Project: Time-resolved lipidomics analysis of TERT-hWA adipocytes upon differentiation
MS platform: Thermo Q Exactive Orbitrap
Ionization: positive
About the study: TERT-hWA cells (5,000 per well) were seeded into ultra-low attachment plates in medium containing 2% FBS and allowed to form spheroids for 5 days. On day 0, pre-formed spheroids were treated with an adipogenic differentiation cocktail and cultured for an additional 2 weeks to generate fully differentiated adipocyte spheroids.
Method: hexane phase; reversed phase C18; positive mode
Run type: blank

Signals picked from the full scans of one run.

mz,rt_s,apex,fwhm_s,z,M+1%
539.408,586,1.5e5,38,-,-
517.426,586,1.5e5,37,-,-
269.136,586,3.9e4,205,-,-
271.116,586,3.8e4,164,-,-
409.272,586,3.4e4,165,-,-
335.175,586,2.9e4,54,-,-
316.249,586,2.5e4,48,-,-
810.750,586,2.4e4,21,-,-
525.301,589,1.8e5,13,1,45
555.382,592,4.8e4,32,-,-
408.311,592,3.3e4,167,-,-
368.265,592,2.4e4,30,-,-
708.817,592,2.3e4,48,-,-
580.495,594,1.0e5,11,-,-
359.241,594,6.4e4,94,-,-
460.473,594,5.6e4,22,-,-
421.889,594,2.9e4,135,-,-
463.132,594,2.4e4,19,-,-
562.484,597,1.4e5,35,1,38
692.481,597,1.2e5,13,-,-
540.412,597,7.1e4,38,-,-
518.429,597,5.1e4,37,-,-
360.363,597,4.5e4,16,-,-
482.288,597,3.1e4,59,-,-
319.285,597,2.6e4,19,-,-
317.305,597,2.6e4,51,-,-
436.400,597,2.5e4,27,-,-
513.301,600,1.9e5,11,-,-
1063.550,600,1.8e5,11,-,-
647.423,600,7.9e4,19,-,-
334.837,600,4.6e4,443,-,-
263.082,600,4.4e4,395,-,-
414.313,600,3.9e4,151,-,-
391.108,600,3.4e4,127,-,-
460.784,600,3.1e4,16,-,-
301.162,600,2.2e4,27,-,-
998.290,602,1.8e5,11,1,87
479.394,602,3.1e4,43,-,-
257.100,602,2.7e4,173,-,-
411.172,605,3.8e4,296,-,-
542.515,605,3.6e4,35,-,-
313.162,605,3.3e4,162,-,-
489.877,605,2.7e4,24,-,-
563.371,605,2.7e4,62,-,-
808.552,608,1.8e5,16,1,61
836.583,608,1.3e5,19,1,58
818.782,608,4.7e4,221,-,-
813.507,608,4.6e4,21,-,-
563.822,608,3.9e4,298,-,-
359.859,608,3.8e4,361,-,-
436.858,608,3.3e4,207,-,-
520.440,608,3.1e4,38,-,-
497.831,608,2.7e4,40,-,-
366.264,608,2.4e4,38,-,-
604.791,611,4.7e4,400,-,-
514.484,611,4.4e4,35,-,-
409.234,611,2.7e4,24,-,-
283.226,611,2.6e4,40,-,-
569.400,613,7.3e4,32,1,36
519.440,613,5.6e4,43,-,-
468.891,613,2.9e4,135,-,-
260.194,613,2.8e4,51,-,-
572.849,613,2.7e4,24,-,-
351.100,616,1.3e5,221,-,-
641.838,616,4.9e4,253,-,-
261.110,616,4.9e4,336,-,-
288.956,616,3.0e4,135,-,-
283.973,616,2.7e4,32,-,-
337.253,619,1.1e5,11,1,37
562.541,619,5.2e4,21,-,-
350.987,619,3.9e4,154,-,-
332.916,619,3.7e4,213,-,-
281.165,619,3.3e4,143,-,-
329.230,619,3.0e4,48,-,-
375.067,619,2.9e4,59,-,-
698.792,619,2.7e4,30,-,-
964.786,619,2.6e4,38,-,-
450.322,619,2.6e4,19,-,-
736.609,621,5.6e4,19,1,63
709.826,621,4.3e4,213,-,-
740.766,621,3.8e4,51,-,-
777.813,621,3.8e4,99,-,-
335.221,621,3.4e4,197,-,-
399.179,621,3.3e4,170,-,-
303.290,621,2.9e4,110,-,-
252.998,621,2.7e4,119,-,-
283.190,621,2.7e4,51,-,-
271.153,621,2.6e4,54,-,-
313.236,621,2.6e4,143,-,-
906.827,621,2.5e4,13,-,-
497.397,624,2.0e5,13,1,42
490.426,624,1.3e5,19,1,41
518.458,624,1.1e5,19,1,33
520.474,624,1.1e5,13,-,-
276.217,624,3.2e4,213,-,-
548.505,624,3.1e4,40,-,-
330.300,624,3.0e4,24,-,-
352.248,624,2.9e4,94,-,-
280.176,624,2.8e4,159,-,-
834.221,627,1.4e5,13,1,75
562.484,627,1.2e5,13,-,-
717.451,627,1.1e5,13,1,49
590.515,627,1.0e5,11,-,-
317.115,627,1.0e5,181,-,-
556.530,627,4.9e4,11,-,-
251.128,627,3.8e4,298,-,-
283.151,627,3.1e4,64,-,-
286.202,627,3.0e4,59,-,-
285.243,627,2.9e4,121,-,-
567.439,629,1.0e5,11,-,-
533.455,629,8.2e4,19,-,-
257.136,629,5.3e4,242,-,-
310.913,629,3.8e4,301,-,-
283.175,629,3.2e4,43,-,-
742.763,629,3.0e4,70,-,-
585.448,632,1.8e5,11,-,-
774.252,632,1.7e5,19,-,-
561.450,632,1.0e5,11,-,-
776.489,632,8.6e4,11,-,-
770.852,632,7.1e4,202,-,-
309.204,632,6.5e4,181,-,-
269.175,632,3.3e4,234,-,-
462.147,632,3.0e4,21,-,-
780.635,635,8.9e4,19,-,-
784.525,637,1.8e5,16,1,57
685.374,637,1.7e5,16,-,-
811.383,637,1.2e5,11,-,-
708.428,637,1.2e5,19,-,-
974.809,637,7.8e4,19,-,-
556.493,637,7.5e4,16,-,-
348.825,637,4.4e4,94,-,-
777.570,640,1.8e5,19,-,-
796.527,640,1.8e5,16,1,76
551.308,640,1.7e5,11,-,-
706.495,640,1.4e5,11,1,65
889.396,640,1.4e5,13,-,-
745.392,640,1.2e5,13,-,-
957.384,640,1.1e5,11,-,-
648.428,640,1.1e5,11,-,-
572.488,640,8.7e4,19,-,-
541.450,640,8.3e4,16,-,-
271.227,640,5.1e4,64,-,-
545.457,640,4.5e4,54,-,-
607.391,642,1.7e5,16,-,-
608.393,642,1.7e5,13,-,-
749.539,642,8.0e4,16,-,-
670.411,642,6.4e4,13,-,-
835.523,642,6.2e4,19,-,-
381.341,642,4.3e4,172,-,-
282.835,642,3.5e4,29,-,-
963.587,645,7.6e4,24,1,60
489.395,645,6.7e4,19,-,-
997.570,645,6.6e4,22,-,-
528.499,645,5.7e4,59,-,-
1075.712,648,1.8e5,24,1,80
820.535,648,1.3e5,24,-,-
670.150,648,6.8e4,11,-,-
668.620,648,4.9e4,38,-,-
499.905,648,4.5e4,126,-,-
460.306,648,4.2e4,43,-,-
849.602,651,7.7e4,11,-,-
330.300,651,3.5e4,51,-,-
964.785,651,3.0e4,41,-,-
424.897,651,2.9e4,16,-,-
566.479,653,9.6e4,14,-,-
504.861,653,4.6e4,124,-,-
594.510,653,4.2e4,19,-,-
356.910,653,4.1e4,59,-,-
509.505,653,3.8e4,51,-,-
626.216,653,3.6e4,83,-,-
489.877,653,2.9e4,46,-,-
432.281,653,2.7e4,46,-,-
631.810,656,4.1e4,121,-,-
283.175,656,3.1e4,57,-,-
304.895,656,2.9e4,51,-,-
1072.309,659,1.5e5,11,1,81
533.456,659,6.2e4,30,-,-
562.818,659,3.9e4,65,-,-
332.331,659,3.6e4,49,-,-
280.838,659,3.6e4,59,-,-
317.305,659,3.1e4,43,-,-
258.207,659,3.0e4,46,-,-
576.557,662,4.7e4,16,-,-
324.237,662,3.4e4,116,-,-
518.515,664,6.4e4,19,-,-
553.370,664,6.3e4,11,-,-
335.175,664,3.4e4,48,-,-
292.864,664,2.8e4,30,-,-
708.817,664,2.7e4,22,-,-
624.521,667,1.4e5,16,1,35
560.471,667,1.2e5,16,1,38
359.205,667,1.2e5,373,-,-
629.477,667,1.0e5,13,1,36
505.364,667,7.5e4,265,-,-
571.435,667,5.5e4,19,-,-
359.254,667,5.2e4,118,-,-
652.552,667,5.2e4,11,-,-
598.505,667,4.8e4,19,-,-
603.461,667,3.5e4,19,-,-
294.192,667,3.3e4,38,-,-
